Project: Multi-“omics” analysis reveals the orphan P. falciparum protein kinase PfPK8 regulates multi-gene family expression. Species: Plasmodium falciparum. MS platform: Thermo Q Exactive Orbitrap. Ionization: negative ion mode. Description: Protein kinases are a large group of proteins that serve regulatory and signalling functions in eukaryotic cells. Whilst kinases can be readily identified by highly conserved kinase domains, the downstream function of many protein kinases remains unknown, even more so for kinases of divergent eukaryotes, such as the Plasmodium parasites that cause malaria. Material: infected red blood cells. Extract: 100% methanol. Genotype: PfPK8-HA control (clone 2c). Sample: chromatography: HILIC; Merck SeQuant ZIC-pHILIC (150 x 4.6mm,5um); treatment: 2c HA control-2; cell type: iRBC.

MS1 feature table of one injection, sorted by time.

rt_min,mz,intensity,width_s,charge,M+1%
17.93,462.067,4.6e5,13,1,16
17.93,560.036,1.0e5,13,1,17
17.94,230.530,1.1e5,13,2,21
17.94,484.049,7.3e4,13,1,24
17.96,112.996,1.2e5,6,-,-
18.00,112.999,5.0e4,9,-,-
18.03,112.977,1.9e5,7,-,-
18.05,260.125,6.5e4,14,-,-
18.07,520.056,7.9e4,11,-,-
18.08,444.070,6.7e4,13,-,-
18.15,464.098,1.2e5,12,1,24
18.15,136.962,8.2e4,226,-,-
18.17,277.141,6.2e4,50,-,-
18.20,302.147,1.6e5,12,1,14
18.22,112.979,1.2e5,14,-,-
18.24,274.141,1.3e5,12,1,15
18.24,216.928,1.1e5,114,-,-
18.24,541.324,4.7e4,75,-,-
18.27,112.977,1.5e5,4,-,-
18.31,390.115,1.0e5,14,-,-
18.31,304.061,4.9e4,15,-,-
18.32,88.988,9.2e4,7,-,-
18.34,112.976,1.2e5,7,-,-
18.34,112.992,1.2e5,9,-,-
18.36,418.950,7.0e4,6,-,-
18.37,320.978,3.5e5,12,1,9
18.39,342.961,7.1e4,12,-,-
18.39,418.952,6.3e4,11,-,-
18.41,504.159,7.2e4,12,1,22
18.42,376.100,6.8e4,16,1,18
18.47,112.994,2.1e5,4,-,-
18.54,579.027,7.4e4,12,-,-
18.54,447.137,4.8e4,13,-,-
18.56,90.971,1.0e5,69,-,-
18.59,112.977,2.1e5,7,-,-
18.61,112.999,4.9e4,21,-,-
18.63,238.900,6.6e4,115,-,-
18.66,112.977,1.7e5,8,-,-
18.66,112.996,8.5e4,19,-,-
18.68,158.944,1.1e5,214,-,-
18.68,180.952,6.8e4,190,-,-
18.68,98.967,6.3e4,7,-,-
18.68,174.947,4.8e4,120,-,-
18.76,174.918,5.0e4,213,-,-
18.80,112.978,1.0e5,14,-,-
18.80,450.082,5.1e4,14,-,-
18.83,98.967,5.4e4,9,-,-
18.88,118.951,1.1e5,217,-,-
18.90,112.994,1.7e5,14,-,-
18.90,640.379,9.3e4,26,1,33
18.91,112.973,6.2e4,8,-,-
18.91,88.988,6.1e4,67,-,-
19.00,98.967,5.1e4,9,-,-
19.02,112.977,1.9e5,7,-,-
19.02,112.996,1.1e5,10,-,-
19.05,224.916,4.9e4,189,-,-
19.14,116.960,1.3e5,307,-,-
19.14,90.971,1.1e5,30,-,-
19.24,699.477,4.9e4,172,-,-
19.26,112.994,1.9e5,13,-,-
19.26,112.979,1.2e5,10,-,-
19.27,98.967,6.1e4,15,-,-
19.32,188.939,7.5e4,245,-,-
19.34,90.971,1.0e5,10,-,-
19.41,111.020,2.9e5,88,-,-
19.42,98.967,4.9e4,4,-,-
19.46,112.977,2.2e5,15,-,-
19.51,320.062,1.5e5,12,1,11
19.51,112.975,9.7e4,5,-,-
19.53,112.995,1.7e5,15,-,-
19.53,90.971,1.2e5,13,-,-
19.53,122.968,1.1e5,276,-,-
19.58,399.250,1.1e5,190,-,-
19.58,370.234,9.6e4,178,-,-
19.61,143.083,1.4e5,241,-,-
19.63,226.165,9.7e4,335,1,18
19.63,169.098,6.9e4,338,-,-
19.64,112.996,8.8e4,13,-,-
19.68,160.949,8.4e4,293,-,-
19.69,90.971,1.2e5,9,-,-
19.69,112.974,7.4e4,7,-,-
19.71,181.072,2.7e5,252,-,-
19.71,678.500,2.2e5,208,1,24
19.71,112.994,2.1e5,7,-,-
19.73,213.161,1.2e5,200,-,-
19.73,369.251,7.5e4,154,-,-
19.74,488.309,8.3e4,96,-,-
19.74,98.967,5.9e4,16,-,-
19.74,193.072,5.4e4,336,-,-
19.74,229.156,4.7e4,225,-,-
19.76,241.156,1.5e5,189,-,-
19.76,112.979,9.7e4,7,-,-
19.78,242.140,5.4e4,278,-,-
19.79,713.474,9.5e4,133,-,-
19.79,453.335,6.1e4,78,-,-
19.81,487.306,3.0e5,138,-,-
19.81,489.304,1.1e5,126,-,-
19.88,741.501,8.3e4,164,-,-
19.89,112.977,1.8e5,6,-,-
19.92,282.111,4.7e4,39,-,-
